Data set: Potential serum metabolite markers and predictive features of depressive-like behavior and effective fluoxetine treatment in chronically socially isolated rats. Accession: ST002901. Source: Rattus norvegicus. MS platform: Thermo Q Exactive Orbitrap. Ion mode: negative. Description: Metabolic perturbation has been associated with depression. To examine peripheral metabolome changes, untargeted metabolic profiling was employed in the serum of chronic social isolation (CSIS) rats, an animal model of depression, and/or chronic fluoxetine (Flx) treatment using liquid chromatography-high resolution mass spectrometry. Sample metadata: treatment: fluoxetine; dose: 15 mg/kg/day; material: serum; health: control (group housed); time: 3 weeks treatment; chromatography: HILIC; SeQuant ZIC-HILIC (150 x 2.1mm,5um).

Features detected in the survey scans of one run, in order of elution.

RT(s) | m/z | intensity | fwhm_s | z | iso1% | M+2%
1027 | 208.9351 | 1.2e4 | 40 | - | - | -
1027 | 224.8667 | 1.0e4 | 20 | - | - | -
1030 | 239.1152 | 2.7e5 | 17 | 1 | 10 | -
1030 | 202.1204 | 6.7e4 | 13 | - | - | -
1030 | 251.0773 | 4.2e4 | 36 | - | - | -
1030 | 213.9111 | 2.5e4 | 87 | - | - | -
1030 | 230.1513 | 1.4e4 | 30 | - | - | -
1030 | 199.0230 | 1.2e4 | 26 | - | - | -
1030 | 580.7800 | 9.3e3 | 76 | - | - | -
1033 | 187.0427 | 5.9e4 | 53 | 1 | 9 | -
1033 | 87.0081 | 1.7e4 | 17 | - | - | -
1033 | 173.9582 | 9.1e3 | 36 | - | - | -
1037 | 277.0126 | 1.6e5 | 13 | - | - | -
1037 | 199.0707 | 8.8e4 | 13 | - | - | -
1037 | 318.0158 | 5.6e4 | 13 | - | - | -
1037 | 89.0337 | 4.4e4 | 17 | - | - | -
1037 | 216.0605 | 3.7e4 | 13 | - | - | -
1037 | 266.9837 | 3.7e4 | 13 | - | - | -
1037 | 173.1303 | 2.5e4 | 17 | - | - | -
1037 | 345.0001 | 1.5e4 | 17 | - | - | -
1037 | 186.0463 | 1.4e4 | 43 | - | - | -
1037 | 231.0074 | 1.2e4 | 13 | - | - | -
1037 | 154.9973 | 1.1e4 | 40 | - | - | -
1037 | 88.0412 | 1.1e4 | 199 | - | - | -
1037 | 128.0729 | 9.4e3 | 56 | - | - | -
1037 | 119.0556 | 8.9e3 | 196 | - | - | -
1040 | 157.0128 | 2.6e5 | 196 | - | - | -
1040 | 233.1508 | 2.1e5 | 17 | - | - | -
1040 | 91.0293 | 2.0e5 | 76 | - | - | -
1040 | 185.0130 | 3.1e4 | 36 | - | - | -
1040 | 261.0662 | 1.9e4 | 10 | - | - | -
1040 | 112.9829 | 1.5e4 | 56 | - | - | -
1040 | 129.0319 | 1.4e4 | 66 | - | - | -
1040 | 256.9553 | 1.3e4 | 13 | - | - | -
1040 | 321.0389 | 1.2e4 | 17 | - | - | -
1043 | 103.0411 | 4.4e5 | 375 | - | - | -
1043 | 201.0388 | 2.1e5 | 57 | - | - | -
1043 | 89.0021 | 4.8e4 | 20 | - | - | -
1043 | 292.9866 | 1.5e4 | 70 | - | - | -
1043 | 267.0721 | 1.4e4 | 50 | - | - | -
1043 | 171.9874 | 1.3e4 | 43 | - | - | -
1043 | 166.0518 | 9.9e3 | 60 | - | - | -
1043 | 112.0055 | 9.7e3 | 86 | - | - | -
1043 | 101.9820 | 9.6e3 | 93 | - | - | -
1046 | 89.0475 | 5.7e4 | 23 | - | - | -
1046 | 177.0129 | 8.4e3 | 80 | - | - | -
1050 | 118.9054 | 1.7e5 | 53 | - | - | -
1050 | 120.9025 | 6.9e4 | 60 | - | - | -
1050 | 211.0843 | 2.0e4 | 17 | - | - | -
1053 | 126.9372 | 3.8e5 | 79 | - | - | -
1053 | 101.0254 | 3.6e5 | 20 | - | - | -
1053 | 174.0028 | 2.9e5 | 166 | 1 | 3 | -
1053 | 96.9704 | 4.9e4 | 381 | - | - | -
1053 | 340.9602 | 1.0e4 | 53 | - | - | -
1056 | 61.9882 | 5.0e5 | 53 | - | - | -
1056 | 71.0139 | 9.7e4 | 37 | - | - | -
1056 | 145.0518 | 4.1e4 | 27 | - | - | -
1056 | 77.0155 | 1.1e4 | 13 | - | - | -
1056 | 302.9419 | 1.1e4 | 93 | - | - | -
1056 | 342.9574 | 9.2e3 | 67 | - | - | -
1056 | 204.0485 | 8.9e3 | 43 | - | - | -
1060 | 148.9712 | 1.0e4 | 53 | - | - | -
1063 | 161.0942 | 1.3e5 | 13 | - | - | -
1063 | 89.0029 | 6.0e4 | 30 | - | - | -
1066 | 308.9963 | 1.1e4 | 86 | - | - | -
1066 | 217.1197 | 1.1e4 | 20 | - | - | -
1070 | 89.0224 | 2.4e5 | 77 | - | - | -
1070 | 215.0334 | 5.2e4 | 50 | - | - | -
1070 | 89.0340 | 3.5e4 | 50 | - | - | -
1073 | 91.0294 | 1.8e5 | 14 | - | - | -
1073 | 217.0302 | 2.1e4 | 50 | - | - | -
1073 | 148.0449 | 1.6e4 | 123 | - | - | -
1077 | 242.0521 | 4.3e4 | 53 | - | - | -
1077 | 252.1023 | 1.5e4 | 13 | - | - | -
1080 | 126.9372 | 3.9e5 | 27 | - | - | -
1080 | 293.1354 | 4.6e4 | 24 | - | - | -
1080 | 89.0075 | 1.2e4 | 106 | - | - | -
1080 | 77.0155 | 1.1e4 | 30 | - | - | -
1083 | 132.8691 | 4.6e5 | 129 | - | - | -
1083 | 71.0139 | 9.6e4 | 17 | - | - | -
1083 | 136.0415 | 1.6e4 | 541 | - | - | -
1087 | 129.0570 | 3.4e5 | 97 | - | - | -
1087 | 118.9054 | 2.0e5 | 23 | - | - | -
1087 | 91.0293 | 1.9e5 | 27 | - | - | -
1087 | 187.1095 | 1.2e5 | 13 | - | - | -
1087 | 115.0414 | 9.4e4 | 40 | - | - | -
1087 | 375.1384 | 8.8e4 | 13 | - | - | -
1087 | 315.1654 | 5.3e4 | 13 | - | - | -
1087 | 145.0518 | 4.7e4 | 106 | - | - | -
1087 | 230.1260 | 3.9e4 | 13 | - | - | -
1087 | 365.1095 | 2.4e4 | 13 | - | - | -
1087 | 419.1647 | 1.9e4 | 13 | - | - | -
1087 | 407.0757 | 1.6e4 | 13 | - | - | -
1087 | 171.9479 | 1.5e4 | 126 | - | - | -
1090 | 89.0225 | 2.5e5 | 76 | - | - | -
1090 | 443.1258 | 2.3e4 | 17 | - | - | -
1093 | 235.9264 | 1.2e5 | 44 | - | - | -
1093 | 89.0027 | 6.3e4 | 37 | - | - | -
1093 | 89.0414 | 1.1e4 | 136 | - | - | -
1097 | 73.0296 | 2.2e4 | 129 | - | - | -
1100 | 77.0156 | 1.3e4 | 30 | - | - | -
1103 | 160.8430 | 3.1e5 | 30 | - | - | -
1103 | 116.9085 | 2.2e5 | 53 | - | - | -
1103 | 71.0139 | 9.9e4 | 43 | 1 | 5 | -
1103 | 274.1520 | 1.1e4 | 23 | - | - | -
1103 | 256.9367 | 1.0e4 | 96 | - | - | -
1107 | 134.8663 | 3.3e5 | 282 | - | - | -
1107 | 238.9320 | 1.2e4 | 129 | - | - | -
1107 | 384.9351 | 1.1e4 | 92 | - | - | -
1110 | 112.9912 | 1.4e4 | 136 | - | - | -
1110 | 202.1204 | 9.8e3 | 13 | - | - | -
1116 | 89.0475 | 5.9e4 | 66 | - | - | -
1116 | 260.1362 | 2.5e4 | 13 | - | - | -
1116 | 306.9191 | 9.9e3 | 182 | - | - | -
1120 | 248.9606 | 3.2e4 | 252 | - | - | -
1120 | 243.9680 | 2.0e4 | 153 | - | - | -
1123 | 129.0570 | 3.1e5 | 23 | - | - | -
1123 | 118.9054 | 2.2e5 | 30 | - | - | -
1123 | 155.8753 | 1.7e5 | 166 | - | - | -
1123 | 120.9025 | 8.0e4 | 73 | - | - | -
1123 | 183.8491 | 2.5e4 | 40 | - | - | -
1123 | 141.8691 | 1.9e4 | 40 | - | - | -
1123 | 273.1568 | 1.4e4 | 13 | - | - | -
1123 | 164.8919 | 1.3e4 | 162 | - | - | -
1126 | 160.8430 | 3.6e5 | 23 | - | - | -
1126 | 89.0157 | 3.2e4 | 73 | - | - | -
1126 | 161.8768 | 1.5e4 | 46 | - | - | -
1126 | 233.1550 | 1.0e4 | 102 | - | - | -
1130 | 101.0254 | 3.1e5 | 33 | - | - | -
1130 | 116.9085 | 2.3e5 | 40 | - | - | -
1130 | 115.0162 | 2.2e4 | 570 | - | - | -
1130 | 197.0228 | 1.7e4 | 288 | - | - | -
1130 | 269.0253 | 1.2e4 | 139 | - | - | -
1133 | 61.9882 | 4.9e5 | 56 | - | - | -
1133 | 129.0570 | 3.4e5 | 13 | - | - | -
1133 | 91.0293 | 2.0e5 | 79 | - | - | -
1133 | 86.0002 | 1.6e5 | 96 | - | - | -
1133 | 89.0022 | 5.4e4 | 40 | - | - | -
1133 | 89.0469 | 5.0e4 | 23 | - | - | -
1133 | 337.0129 | 9.0e3 | 110 | - | - | -
1140 | 73.9708 | 9.5e4 | 109 | - | - | -
1143 | 89.0030 | 5.1e4 | 26 | - | - | -
1143 | 115.0221 | 1.8e4 | 551 | - | - | -
1143 | 77.0157 | 1.4e4 | 79 | - | - | -
1146 | 315.2037 | 1.5e4 | 17 | - | - | -
1146 | 135.0284 | 1.4e4 | 153 | - | - | -
1150 | 75.0090 | 3.5e5 | 33 | - | - | -
1150 | 130.0602 | 2.7e4 | 816 | - | - | -
1150 | 238.9499 | 1.9e4 | 46 | - | - | -
1150 | 240.9467 | 1.0e4 | 23 | - | - | -
1150 | 68.9957 | 9.1e3 | 391 | - | - | -
1153 | 126.9372 | 4.2e5 | 76 | - | - | -
1153 | 146.9842 | 5.5e4 | 179 | - | - | -
1156 | 89.0341 | 4.6e4 | 33 | - | - | -
1156 | 89.0162 | 3.5e4 | 13 | - | - | -
1156 | 316.9476 | 2.0e4 | 176 | - | - | -
1156 | 232.9756 | 1.3e4 | 106 | - | - | -
1156 | 89.0081 | 1.3e4 | 50 | - | - | -
1159 | 129.0571 | 3.3e5 | 26 | - | - | -
1159 | 101.0254 | 2.9e5 | 26 | - | - | -
1159 | 137.0255 | 7.1e4 | 474 | - | - | -
1159 | 326.9032 | 1.0e4 | 139 | - | - | -
1159 | 122.0342 | 9.7e3 | 106 | - | - | -
1163 | 148.9810 | 1.8e4 | 162 | - | - | -
1163 | 324.9238 | 1.5e4 | 99 | - | - | -
1166 | 89.0026 | 5.8e4 | 53 | - | - | -
1169 | 368.9502 | 8.5e3 | 96 | - | - | -
1173 | 132.8691 | 4.0e5 | 40 | - | - | -
1173 | 129.0571 | 3.1e5 | 10 | - | - | -
1173 | 86.0002 | 1.2e5 | 26 | - | - | -
1173 | 121.0308 | 9.8e4 | 503 | - | - | -
1173 | 89.0472 | 5.6e4 | 23 | - | - | -
1173 | 108.0468 | 1.2e4 | 242 | - | - | -
1173 | 103.9529 | 1.1e4 | 368 | - | - | -
1173 | 101.9820 | 8.8e3 | 66 | - | - | -
1176 | 61.9883 | 4.6e5 | 30 | - | - | -
1176 | 75.0090 | 3.3e5 | 33 | - | - | -
1176 | 101.0254 | 2.5e5 | 33 | - | - | -
1176 | 118.9054 | 2.5e5 | 66 | - | - | -
1176 | 116.9085 | 2.3e5 | 59 | - | - | -
1179 | 129.0570 | 3.2e5 | 17 | - | - | -
1179 | 170.9452 | 9.6e3 | 23 | - | - | -
1183 | 300.9626 | 9.2e3 | 50 | - | - | -
1192 | 89.0473 | 5.7e4 | 23 | - | - | -
1196 | 61.9883 | 4.3e5 | 30 | - | - | -
1202 | 89.0348 | 2.9e4 | 59 | - | - | -
1202 | 89.0069 | 9.4e3 | 26 | - | - | -
1202 | 136.9335 | 8.9e3 | 40 | - | - | -
1206 | 146.9624 | 4.4e5 | 36 | 1 | 2 | 1
1206 | 263.0085 | 2.8e4 | 96 | - | - | -
1206 | 174.9649 | 2.8e4 | 46 | - | - | -
1206 | 318.9070 | 1.2e4 | 59 | - | - | -
1206 | 80.9172 | 8.6e3 | 368 | - | - | -
1209 | 129.0570 | 3.2e5 | 33 | - | - | -
1209 | 89.0226 | 2.8e5 | 63 | - | - | -
1209 | 218.9827 | 2.2e5 | 50 | 1 | 6 | -
1209 | 86.0002 | 1.2e5 | 43 | - | - | -
1209 | 304.9139 | 1.1e5 | 26 | 1 | 9 | -
1209 | 118.9675 | 1.1e5 | 33 | - | - | -
1209 | 178.9498 | 1.0e5 | 43 | - | - | -
